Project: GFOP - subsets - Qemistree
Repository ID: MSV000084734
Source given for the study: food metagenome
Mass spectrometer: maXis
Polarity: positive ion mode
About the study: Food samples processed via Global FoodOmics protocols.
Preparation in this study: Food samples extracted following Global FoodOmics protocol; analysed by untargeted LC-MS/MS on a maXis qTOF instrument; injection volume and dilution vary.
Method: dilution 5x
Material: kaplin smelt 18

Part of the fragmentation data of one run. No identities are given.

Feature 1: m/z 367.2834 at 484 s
# ProductMz|rel. int.
309.280|0.28
310.286|0.06
311.285|0.01
367.283|1.00

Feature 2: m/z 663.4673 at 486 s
# ProductMz|rel. int.
184.074|0.02
622.031|0.05
663.466|1.00

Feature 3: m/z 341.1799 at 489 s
# ProductMz|rel. int.
129.992|0.02
137.025|0.02
141.023|0.03
148.004|0.03
169.057|0.03
183.036|0.03
189.039|0.02
193.057|0.03
201.046|0.06
202.050|0.04
211.066|0.03
223.064|0.05
229.076|0.04
241.076|0.04
251.093|0.02
263.096|0.03
283.266|0.12
341.180|1.00

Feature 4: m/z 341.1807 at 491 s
# ProductMz|rel. int.
129.994|0.03
137.027|0.04
146.999|0.03
148.004|0.04
183.034|0.04
185.049|0.04
189.045|0.04
197.049|0.03
201.046|0.07
211.063|0.03
223.066|0.06
229.077|0.04
241.074|0.06
249.081|0.03
251.097|0.03
283.264|0.16
285.113|0.03
341.180|1.00

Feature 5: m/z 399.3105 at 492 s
# ProductMz|rel. int.
175.019|0.06
231.080|0.04
341.175|0.11
342.171|0.02
399.309|1.00

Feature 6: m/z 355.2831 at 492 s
# ProductMz|rel. int.
184.073|0.05
285.176|0.05
297.283|0.14
298.283|0.09
303.180|0.04
317.174|0.05
335.190|0.13
336.188|0.05
355.284|1.00

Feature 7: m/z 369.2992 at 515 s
# ProductMz|rel. int.
309.276|0.04
311.295|1.00
312.300|0.23
317.204|0.03
369.299|0.61

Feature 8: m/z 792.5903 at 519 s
# ProductMz|rel. int.
146.983|0.02
184.032|0.03
184.075|1.00
185.079|0.05
369.212|0.10
370.214|0.02
375.231|0.03
605.554|0.16
606.555|0.06
607.562|0.02
792.596|0.12

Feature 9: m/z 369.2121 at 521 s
# ProductMz|rel. int.
311.297|1.00
312.300|0.19
369.212|0.11

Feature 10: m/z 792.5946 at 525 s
# ProductMz|rel. int.
146.982|0.02
184.074|1.00
185.078|0.06
605.553|0.13
606.554|0.06
733.520|0.04
792.593|0.10

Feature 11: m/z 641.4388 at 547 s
# ProductMz|rel. int.
640.434|0.03
641.436|1.00

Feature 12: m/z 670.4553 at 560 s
# ProductMz|rel. int.
117.094|0.03
184.074|0.06
667.399|0.07
668.405|0.03
670.458|1.00
